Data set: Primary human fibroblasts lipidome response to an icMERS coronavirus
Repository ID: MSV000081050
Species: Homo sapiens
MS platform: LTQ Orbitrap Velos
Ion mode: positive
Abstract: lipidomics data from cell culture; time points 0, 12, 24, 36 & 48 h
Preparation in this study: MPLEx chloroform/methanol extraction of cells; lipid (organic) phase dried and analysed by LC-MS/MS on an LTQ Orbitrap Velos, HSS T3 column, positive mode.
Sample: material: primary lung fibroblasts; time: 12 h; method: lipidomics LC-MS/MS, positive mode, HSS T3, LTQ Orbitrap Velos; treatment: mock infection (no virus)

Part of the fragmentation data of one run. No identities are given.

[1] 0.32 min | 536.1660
134.1431 6
147.0659 9
149.0447 56
167.0560 8
174.1455 5
197.9410 9
221.0827 12
223.0647 14
281.0511 99
282.0243 6
299.0620 100
326.9626 12
341.0175 18
344.9767 21
359.0269 11
366.8708 7
415.0367 56
511.2650 6

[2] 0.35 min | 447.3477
98.9327 10
103.8964 6
136.9107 9
140.9847 59
149.0095 13
175.9818 6
217.9545 5
218.9485 5
242.9895 9
287.0715 8
287.7810 8
289.0421 69
307.0674 25
342.9621 10
349.1115 8
350.8758 7
361.1650 6
362.9120 12
371.2268 25
373.3153 9
384.0697 5
386.9296 25
387.9563 8
388.7901 10
397.8446 6
400.9530 6
402.9168 7
404.7994 9
414.1681 8
419.3166 11
421.2278 9
427.0537 6
428.9780 19
430.0066 20
431.1961 100
437.9210 8

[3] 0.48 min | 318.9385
151.1499 3
158.0411 3
175.0828 2
220.9262 3
223.2749 2
227.0426 5
234.2579 6
234.9662 10
237.2930 2
243.2014 6
253.1855 4
255.2171 3
259.1091 6
261.3259 4
283.1792 2
300.9538 100
302.0434 12

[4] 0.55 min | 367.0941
113.1100 4
139.0847 3
181.0289 4
197.1765 3
199.0637 6
231.1541 5
235.2371 4
249.1852 9
252.0637 2
259.2748 3
265.2033 4
269.1853 2
275.0934 8
279.2624 5
282.0168 7
283.1440 7
284.9490 8
305.3782 4
307.0323 17
309.0154 100
323.2970 6
325.0930 4
325.9625 3
331.1327 4
335.3369 6
340.1805 45
349.2126 21
353.9925 16

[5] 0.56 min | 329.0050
98.9108 6
122.9816 3
128.0134 2
136.9982 4
140.9163 3
157.0000 2
161.0894 3
174.8991 9
176.8991 8
177.9202 3
181.1562 4
193.2436 3
208.0682 5
209.0893 8
210.0970 3
224.0702 4
237.1543 5
243.8807 3
247.1473 9
250.9322 100
252.8924 93
255.1754 13
262.2703 4
269.0866 6
271.0071 15
283.1532 14
284.1175 9
284.7689 4
286.0991 3
287.9253 3
290.8423 3
303.0023 3
310.1822 4
311.2557 21
312.1165 7

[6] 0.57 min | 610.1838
92.0978 6
103.9043 6
106.1145 6
115.9689 7
149.0447 9
170.1721 7
189.1405 6
221.0842 29
252.8045 6
281.0490 16
285.0080 8
302.1470 7
355.0700 100
400.9804 10
415.0396 14
415.2604 7
502.6038 6
545.1829 7

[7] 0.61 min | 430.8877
141.1031 4
208.9426 13
210.9956 14
243.0305 5
283.2683 10
293.1909 10
298.1887 7
311.3245 5
319.0331 66
320.9410 100
333.1886 7
336.2017 5
339.7581 6
341.3250 13
342.2315 11
343.0960 13
345.2183 12
348.2828 9
349.3864 5
350.3678 4
364.0210 7
367.2863 4
368.3720 6
369.4493 7
371.0177 12
372.1246 10
373.0248 13
385.2957 14
386.1064 12
387.1924 32
395.1142 8
402.3630 5
404.1097 18
405.1283 6
413.3587 18
414.1877 6

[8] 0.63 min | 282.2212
106.1370 6
123.1006 13
133.1552 33
144.9421 12
149.0217 14
150.0636 8
191.1396 12
194.2183 18
197.1000 11
197.9745 18
208.1250 28
209.9272 14
218.9278 18
222.1179 26
223.1822 13
224.1577 28
240.0840 34
246.2206 7
254.2400 11
264.1845 100
265.1531 18
267.1765 16

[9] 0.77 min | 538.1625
173.1328 2
221.1209 4
281.1394 7
283.1348 11
299.0062 4
300.0682 3
301.1310 3
383.8849 9
423.9994 3
425.8872 2
440.5023 6
441.1278 3
453.1243 4
454.0682 6
475.2848 3
493.2053 3
503.3868 3
505.2171 30
520.1793 21
521.2457 100
522.0961 3

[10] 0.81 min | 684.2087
262.2363 4
285.1065 7
295.3308 5
341.0786 6
355.2109 16
359.1434 6
429.1854 100
445.2577 2
493.3996 5
498.9806 10
503.2838 4
553.4572 4
600.0176 7
640.0780 6
641.5106 4
666.2704 11

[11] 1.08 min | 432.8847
98.8709 5
127.0276 9
155.0452 5
156.8500 4
162.9172 5
197.0494 5
207.2232 13
208.9419 15
243.1355 5
249.9123 6
251.1141 6
270.9608 9
293.1575 13
300.1196 16
312.2435 5
313.3224 6
319.1141 25
321.0193 89
322.1943 10
322.9923 56
326.8308 6
335.1530 7
344.1393 19
347.0833 7
349.1387 5
350.9001 5
362.1968 8
373.0352 14
387.2864 14
388.8409 18
397.2705 12
405.0689 5
405.8425 10
415.1221 100
416.2075 12
424.2499 16

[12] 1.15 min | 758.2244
267.1049 4
281.0595 56
298.9501 21
341.1174 7
355.2502 19
359.0115 7
429.2719 73
430.3135 10
503.2343 100
659.3989 8
662.1522 4
696.1006 10
697.9197 6
739.8974 15
741.2659 19

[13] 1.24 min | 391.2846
71.0491 11
113.0073 31
148.9712 92
167.1280 19
251.1839 2
261.2557 14
279.2283 100
305.9031 3
320.0851 2
328.9836 2
331.1138 2
373.0902 2
374.2635 5

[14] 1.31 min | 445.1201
301.1801 2
340.9684 8
359.1290 3
360.8708 3
369.2158 3
381.9470 2
384.8752 5
385.8936 2
400.8336 4
410.4641 2
419.9943 4
426.9998 18
428.4902 15
429.1227 100
437.3813 6

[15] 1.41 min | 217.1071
111.0318 16
119.0054 7
130.0136 20
155.0230 100
158.0444 35
158.9596 12
172.1292 11
173.1240 96
174.0410 8
176.0937 23
199.0768 96
199.9114 14

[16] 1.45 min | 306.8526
103.1303 6
122.9918 5
164.9287 11
226.8864 32
306.8521 100

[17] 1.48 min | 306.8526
124.0686 15
125.0333 20
128.9242 13
139.1253 13
153.0981 24
160.8071 12
178.0597 9
187.2076 13
192.0898 9
195.1960 39
201.1073 16
220.2532 21
223.2639 11
228.1063 27
231.1978 12
241.1879 15
243.2056 11
248.2747 34
249.2954 12
250.2963 5
251.1612 15
261.7728 13
265.9641 23
271.3154 9
287.3414 18
289.2527 100

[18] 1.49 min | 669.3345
167.0338 10
277.2967 30
295.1949 43
334.8676 16
340.1376 18
368.4431 15
373.1974 4
383.3333 14
397.2163 9
467.2863 7
510.0356 13
533.3837 12
539.1192 11
584.0859 9
594.1448 19
625.8218 20
627.0235 22
633.6299 18
649.2770 7
651.0118 37
652.3629 100
659.9569 8

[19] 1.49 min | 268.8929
97.1133 4
128.9535 100
163.0559 4
210.1984 3
227.9258 7
229.9241 7
268.8926 13

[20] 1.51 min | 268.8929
95.0211 3
113.1049 14
127.0144 9
135.1455 6
163.0073 6
170.1393 8
181.2196 15
186.9442 4
191.1180 5
205.2115 8
210.0976 15
210.7828 4
212.2342 12
213.2053 4
215.2427 9
223.2719 18
225.1751 5
233.2924 16
249.9222 17
251.1693 100

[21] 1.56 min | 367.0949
116.0615 6
213.1686 3
222.0213 3
222.9578 2
234.2378 4
235.1921 6
263.3011 3
266.8766 3
268.1818 3
269.2024 5
279.0223 2
285.0760 5
295.1991 8
307.0294 9
308.9539 100
311.2046 3
324.0623 3
332.1242 8
340.0325 39
340.9305 5
348.1488 5
349.2598 26
350.0769 12
355.9591 2

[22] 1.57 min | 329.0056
98.9758 9
128.9652 3
151.0036 4
165.1343 4
166.1488 2
175.0593 22
175.9509 7
176.9346 10
179.2229 2
181.1446 3
184.9526 6
187.0331 5
205.0473 4
209.1789 16
243.2134 3
244.9381 6
247.0503 4
251.0316 73
252.9817 100
255.1034 12
268.9968 6
283.2908 6
284.2106 9
284.8678 3
303.2192 18
306.2228 9
310.9918 13
312.3051 9

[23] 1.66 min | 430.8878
99.0342 3
121.1273 4
133.0182 6
208.9160 15
211.0272 14
222.1829 3
283.2332 4
285.1136 5
309.2497 5
317.2740 3
317.9043 2
318.9519 35
320.9046 100
322.8673 2
325.2057 2
340.9994 9
343.0969 21
349.4113 4
357.0615 2
359.4108 4
360.0601 3
361.1804 8
367.8864 5
370.1458 4
371.2740 10
373.1075 13
373.9649 3
387.2455 4
388.9270 5
395.2986 5
404.2847 16
413.0749 20
422.2703 15

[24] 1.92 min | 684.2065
163.0766 3
221.1605 14
295.0690 7
341.3691 9
355.2086 20
372.2753 3
429.2343 100
467.4367 5
489.2596 5
509.9999 5
563.1817 12
585.1434 2
595.3009 5
602.8491 2
610.9348 5
626.4625 10
639.5342 5
666.0892 25
667.3568 12
675.6541 9

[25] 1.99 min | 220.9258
120.9953 13
135.1456 10
137.0574 5
147.1023 4
160.0110 10
161.0152 16
164.9323 17
174.1566 14
177.1485 17
198.1527 26
203.2214 100

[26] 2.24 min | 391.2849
70.9968 13
113.0382 37
148.9935 96
167.0195 27
260.0719 3
261.0771 15
270.1493 3
278.0364 4
279.1266 100
331.1126 2
346.2823 3
373.1860 4

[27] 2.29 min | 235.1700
97.0887 13
128.9645 31
135.1149 4
175.1648 34
178.0279 15
179.1007 30
189.1960 21
191.0204 8
193.1411 22
202.9638 10
217.1587 100
217.8804 4

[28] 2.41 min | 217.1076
111.1346 12
137.9982 5
155.1111 38
156.9603 3
158.1503 15
173.0255 100
199.1552 67
200.1473 17

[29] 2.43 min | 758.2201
281.1419 90
295.0923 26
299.1376 9
300.0592 4
312.0256 7
341.1628 17
355.2467 12
414.0315 10
428.9311 48
456.5128 6
503.2189 100
595.2362 4
640.9398 8
642.5480 8
695.1749 25
715.0160 14
722.1963 13
731.9650 3
739.9134 22
741.1992 14

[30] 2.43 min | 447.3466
85.0856 28
99.0515 23
141.1348 61
148.9962 6
167.0495 4
180.0827 6
191.0841 2
215.2103 26
241.2572 4
287.7240 12
289.2007 94
290.1301 4
302.9134 2
306.2039 7
307.2223 44
310.3484 4
331.1572 3
349.1691 6
351.1716 6
360.9716 17
362.0728 6
373.2776 7
387.2796 11
388.3311 8
390.0856 4
401.3081 10
408.3845 6
412.2556 6
421.0983 3
429.1092 41
430.3436 46
431.2682 100

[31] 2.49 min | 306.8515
105.0070 6
123.0242 6
139.1024 8
149.0105 13
223.2234 22
227.0463 20
237.1937 14
244.9822 13
259.2354 5
261.3018 6
265.1465 28
289.1274 100

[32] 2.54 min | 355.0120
103.1116 5
104.1099 6
149.0570 5
183.0983 2
191.1360 3
197.0566 4
219.9056 2
225.2681 3
229.2471 5
231.1408 3
232.9783 3
235.0627 14
243.0755 5
247.0695 6
249.1362 12
255.2469 4
257.1501 13
263.1042 4
273.1513 3
275.0534 8
279.2677 7
289.2115 3
293.0348 8
295.0030 24
297.0911 20
309.0655 71
310.1671 9
311.2055 26
313.0499 3
319.2491 13
325.1257 10
328.2774 4
337.0541 100
338.0634 16
339.3286 4

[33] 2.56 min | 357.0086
133.0812 2
138.9872 3
153.0398 3
177.0251 5
180.1410 5
224.1477 4
228.0533 2
247.1970 2
255.1076 8
259.1058 8
285.2088 2
295.0203 4
297.1769 6
311.1033 24
312.1675 16
315.3060 6
316.2235 3
321.2969 10
333.0165 7
338.1973 4
339.1054 18
340.2443 15
348.7872 100

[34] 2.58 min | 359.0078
83.0881 4
155.0908 14
177.8575 9
197.1634 13
213.1395 8
229.8950 7
253.0218 14
261.0078 11
279.0221 23
283.1790 9
284.1138 32
288.9539 12
297.2149 38
298.2379 25
298.9790 56
301.1196 9
313.0928 22
315.1630 32
329.0135 23
340.1789 8
341.3026 100
342.1977 50
343.2700 16
351.3408 44

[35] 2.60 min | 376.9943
94.9179 9
147.9059 5
182.1174 4
190.1924 7
196.1685 8
228.2032 4
237.1565 3
238.0876 3
261.0878 10
261.9625 4
265.1526 3
265.9839 9
273.3165 4
276.0533 10
277.2513 4
279.0448 33
285.0973 4
287.2091 4
295.1055 11
295.7812 11
300.8040 10
305.2677 3
314.0735 4
317.1885 26
319.2582 7
323.1697 13
331.1656 100
331.9778 11
332.8793 17
335.0268 6
336.0725 8
341.1869 11
359.0947 88
360.1400 25
368.6524 13
370.9448 30

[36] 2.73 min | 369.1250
113.9703 5
159.9841 100
160.9682 63
161.9341 59
208.0250 21
209.0398 17
210.0550 3
231.9856 4
233.0164 6
234.0735 5
335.1870 3
336.1243 24
337.1037 15

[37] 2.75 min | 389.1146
230.0207 8
257.1338 3
311.1353 100
312.2224 2
326.2575 5
343.2463 5
344.2321 10
345.1711 4
357.1249 5
361.3051 3
370.3366 3
371.2155 30
372.2258 69
380.2503 8

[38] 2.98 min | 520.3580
131.0701 4
133.0858 100
175.0961 2
177.1121 17
251.0467 4
307.1093 23
363.1716 69
419.2345 9

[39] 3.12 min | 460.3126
131.0703 3
133.0859 100
134.0892 5
177.1121 20
221.1386 2
271.1089 2
291.0806 3
292.0817 5
347.1395 7
348.1442 14
403.2036 10
404.2063 26
415.2569 3
419.1202 3
441.1358 4
445.2487 5

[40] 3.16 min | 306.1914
97.0265 18
99.0747 4
101.0799 8
108.9131 4
115.0668 23
122.9634 8
125.0295 13
134.9813 5
141.1299 6
143.0417 29
165.0629 16
169.1125 15
174.0368 6
183.0912 5
185.0545 5
186.9912 19
193.1985 4
201.1219 5
207.1992 6
215.0542 25
225.0943 14
232.1185 77
236.2126 6
243.0484 90
246.1399 7
247.2609 5
251.1181 67
260.0409 4
261.1116 57
262.2613 5
264.1337 6
271.1921 8
274.1832 10
278.2646 8
288.1359 100
289.1491 74
